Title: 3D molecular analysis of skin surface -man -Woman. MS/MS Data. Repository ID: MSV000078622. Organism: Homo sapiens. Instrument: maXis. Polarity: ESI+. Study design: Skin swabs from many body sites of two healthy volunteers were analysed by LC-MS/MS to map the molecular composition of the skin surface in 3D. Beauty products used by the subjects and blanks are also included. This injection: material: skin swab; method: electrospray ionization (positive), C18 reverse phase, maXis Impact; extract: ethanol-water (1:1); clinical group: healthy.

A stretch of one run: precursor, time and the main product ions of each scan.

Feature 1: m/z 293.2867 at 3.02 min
[
(133.082,47)
(142.126,40)
(152.963,38)
(160.135,97)
(181.985,55)
(223.072,36)
(231.920,62)
(234.013,45)
(235.089,68)
(235.135,47)
(246.042,61)
(273.216,100)
(291.130,56)
(291.214,53)
]

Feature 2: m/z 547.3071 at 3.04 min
[
(133.064,75)
(193.022,71)
(230.006,76)
(251.068,68)
(273.102,86)
(287.146,81)
(304.959,81)
(367.188,76)
(452.940,75)
(526.500,100)
(526.981,79)
(538.478,89)
(544.195,67)
(545.204,79)
]

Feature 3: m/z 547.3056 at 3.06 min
[
(115.960,100)
(133.066,54)
(151.052,56)
(163.083,71)
(210.062,68)
(258.075,61)
(267.156,50)
(282.144,55)
(300.152,54)
(415.054,51)
(460.130,67)
(473.220,52)
(477.220,63)
(544.284,61)
]

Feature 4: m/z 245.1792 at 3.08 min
[
(96.958,34)
(103.025,31)
(108.128,31)
(125.094,46)
(148.992,28)
(154.080,34)
(155.971,29)
(171.103,98)
(189.111,28)
(202.010,30)
(214.084,42)
(227.127,100)
(231.042,27)
(241.175,38)
]

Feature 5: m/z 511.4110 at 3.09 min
[
(97.027,20)
(161.041,29)
(173.077,18)
(181.052,27)
(205.987,20)
(267.153,100)
(267.205,20)
(268.006,18)
(270.085,18)
(302.113,19)
(325.082,22)
(367.058,21)
(372.104,23)
(391.140,23)
]

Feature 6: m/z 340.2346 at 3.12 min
[
(86.000,100)
(98.008,54)
(135.121,57)
(141.158,67)
(177.055,88)
(193.055,69)
(257.251,55)
(285.287,61)
(297.012,57)
(307.194,85)
(319.093,72)
(320.107,55)
(329.181,70)
(338.108,61)
]

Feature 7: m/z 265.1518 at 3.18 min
[
(102.047,30)
(104.066,29)
(109.105,37)
(133.087,26)
(145.062,41)
(173.062,47)
(190.064,30)
(192.039,34)
(205.085,100)
(209.137,35)
(217.089,47)
(237.113,28)
(263.105,32)
(263.231,31)
]

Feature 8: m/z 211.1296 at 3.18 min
[
(93.073,96)
(120.989,74)
(135.082,72)
(136.918,65)
(149.943,79)
(151.066,82)
(155.070,67)
(169.081,86)
(177.052,75)
(177.163,100)
(180.030,70)
(186.977,70)
(194.055,72)
(209.086,91)
]

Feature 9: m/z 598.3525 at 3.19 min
[
(139.936,39)
(153.071,44)
(173.176,39)
(205.088,38)
(209.051,45)
(219.098,40)
(265.107,100)
(314.096,42)
(325.107,42)
(345.207,42)
(401.153,78)
(542.210,42)
(543.286,41)
(595.244,49)
]

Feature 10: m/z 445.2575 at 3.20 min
[
(95.104,63)
(145.014,72)
(149.094,70)
(171.827,85)
(224.027,65)
(231.166,75)
(255.053,100)
(272.103,82)
(295.077,69)
(383.230,62)
(385.035,59)
(392.447,61)
(419.304,80)
(443.305,82)
]

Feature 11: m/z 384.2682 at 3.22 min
[
(147.116,67)
(181.014,71)
(199.776,67)
(227.066,71)
(274.116,76)
(277.095,99)
(296.069,94)
(328.088,73)
(373.215,100)
(374.218,74)
(374.272,74)
(377.745,77)
(381.731,76)
(382.178,73)
]

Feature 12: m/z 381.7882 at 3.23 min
[
(108.957,31)
(135.006,28)
(156.072,28)
(197.203,26)
(215.093,26)
(253.150,39)
(254.145,29)
(293.040,23)
(323.136,27)
(342.197,29)
(351.044,25)
(372.242,28)
(373.210,100)
(373.713,45)
]
